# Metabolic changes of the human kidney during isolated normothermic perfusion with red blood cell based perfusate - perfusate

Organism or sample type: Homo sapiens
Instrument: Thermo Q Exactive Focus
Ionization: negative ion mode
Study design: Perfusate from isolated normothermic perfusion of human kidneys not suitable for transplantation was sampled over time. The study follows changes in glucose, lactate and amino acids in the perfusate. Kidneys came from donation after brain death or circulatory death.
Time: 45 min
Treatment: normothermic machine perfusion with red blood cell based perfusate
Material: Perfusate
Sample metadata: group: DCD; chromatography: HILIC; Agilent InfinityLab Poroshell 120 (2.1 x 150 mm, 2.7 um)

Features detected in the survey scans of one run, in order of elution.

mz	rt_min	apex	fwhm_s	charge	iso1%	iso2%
201.412	12.50	8.4e4	5	-	-	-
141.974	12.50	5.0e4	4	-	-	-
396.911	12.50	4.8e4	5	-	-	-
113.993	12.50	4.8e4	2	-	-	-
466.908	12.50	4.8e4	7	-	-	-
131.071	12.50	4.6e4	8	-	-	-
253.217	12.50	4.6e4	5	-	-	-
652.895	12.50	4.5e4	3	-	-	-
428.022	12.51	1.3e5	13	-	-	-
423.928	12.51	8.5e4	4	-	-	-
508.964	12.51	7.9e4	13	-	-	-
76.970	12.51	7.1e4	7	-	-	-
190.955	12.51	3.8e4	2	-	-	-
624.834	12.51	7.4e4	10	-	-	-
552.034	12.51	7.3e4	8	-	-	-
500.875	12.51	5.9e4	13	-	-	-
116.035	12.51	4.4e4	2	-	-	-
404.997	12.51	4.4e4	3	-	-	-
567.029	12.52	3.3e4	2	-	-	-
223.110	12.52	7.2e4	7	-	-	-
168.980	12.52	6.1e4	4	-	-	-
354.891	12.52	5.2e4	2	-	-	-
584.888	12.52	3.7e4	2	-	-	-
362.923	12.53	2.3e5	22	-	-	-
248.986	12.53	2.1e5	31	-	-	-
183.013	12.53	1.8e5	21	-	-	-
383.929	12.53	1.3e5	13	-	-	-
570.893	12.53	1.2e5	14	-	-	-
417.869	12.53	1.0e5	4	-	-	-
248.057	12.53	8.8e4	10	-	-	-
393.917	12.53	8.7e4	7	-	-	-
522.830	12.53	8.5e4	17	-	-	-
650.915	12.53	7.8e4	9	-	-	-
281.248	12.53	6.4e4	35	-	-	-
280.968	12.53	6.1e4	11	-	-	-
361.991	12.53	4.4e4	3	-	-	-
119.976	12.53	4.0e4	2	-	-	-
82.003	12.54	1.7e5	4	-	-	-
512.853	12.54	1.5e5	23	-	-	-
614.089	12.54	1.1e5	9	-	-	-
130.087	12.54	1.0e5	37	-	-	-
670.010	12.54	9.4e4	17	-	-	-
305.875	12.54	9.0e4	9	-	-	-
134.973	12.54	7.2e4	7	-	-	-
630.913	12.54	6.4e4	11	-	-	-
537.821	12.54	5.6e4	3	-	-	-
460.902	12.54	4.0e4	5	-	-	-
84.991	12.54	1.6e5	20	-	-	-
117.004	12.54	1.2e5	39	-	-	-
196.865	12.54	1.2e5	11	-	-	-
159.077	12.54	1.2e5	27	-	-	-
448.949	12.54	8.9e4	5	-	-	-
440.898	12.54	6.2e4	13	-	-	-
76.979	12.54	5.4e4	3	-	-	-
174.893	12.55	2.5e5	8	-	-	-
195.905	12.55	2.2e5	19	-	-	-
145.970	12.55	9.8e4	13	-	-	-
356.918	12.55	9.6e4	17	-	-	-
718.794	12.55	9.3e4	11	-	-	-
591.023	12.55	5.6e4	7	-	-	-
119.000	12.55	5.5e4	23	-	-	-
346.928	12.55	2.1e5	17	-	-	-
140.980	12.55	1.6e5	7	-	-	-
427.857	12.55	1.5e5	7	-	-	-
301.927	12.55	1.3e5	23	-	-	-
147.066	12.55	1.2e5	21	-	-	-
127.996	12.55	1.2e5	10	-	-	-
428.931	12.55	1.0e5	14	-	-	-
137.036	12.55	7.8e4	22	-	-	-
222.930	12.55	7.8e4	7	-	-	-
485.026	12.55	6.3e4	12	-	-	-
434.919	12.55	5.8e4	3	-	-	-
265.147	12.55	3.6e4	4	-	-	-
568.914	12.56	1.8e5	11	-	-	-
606.952	12.56	1.5e5	11	-	-	-
389.030	12.56	1.2e5	13	-	-	-
160.935	12.56	1.1e5	10	-	-	-
173.957	12.56	9.8e4	15	-	-	-
171.986	12.56	9.1e4	4	-	-	-
544.882	12.56	8.5e4	8	-	-	-
139.804	12.56	8.4e4	5	-	-	-
525.954	12.56	8.0e4	13	-	-	-
223.109	12.56	7.3e4	13	-	-	-
706.835	12.56	5.9e4	8	-	-	-
315.253	12.56	3.7e4	3	-	-	-
96.976	12.56	1.4e5	7	-	-	-
656.994	12.56	1.3e5	10	-	-	-
389.004	12.56	8.2e4	4	-	-	-
97.026	12.56	5.7e4	14	-	-	-
462.880	12.56	5.6e4	5	-	-	-
680.954	12.56	5.0e4	3	-	-	-
111.000	12.56	5.0e4	8	-	-	-
307.002	12.56	4.3e4	3	-	-	-
154.062	12.57	2.6e5	24	-	-	-
144.024	12.57	1.7e5	22	-	-	-
265.016	12.57	1.3e5	15	-	-	-
282.957	12.57	1.0e5	11	-	-	-
197.012	12.57	1.0e5	22	-	-	-
423.927	12.57	1.0e5	9	-	-	-
169.011	12.57	8.5e4	18	-	-	-
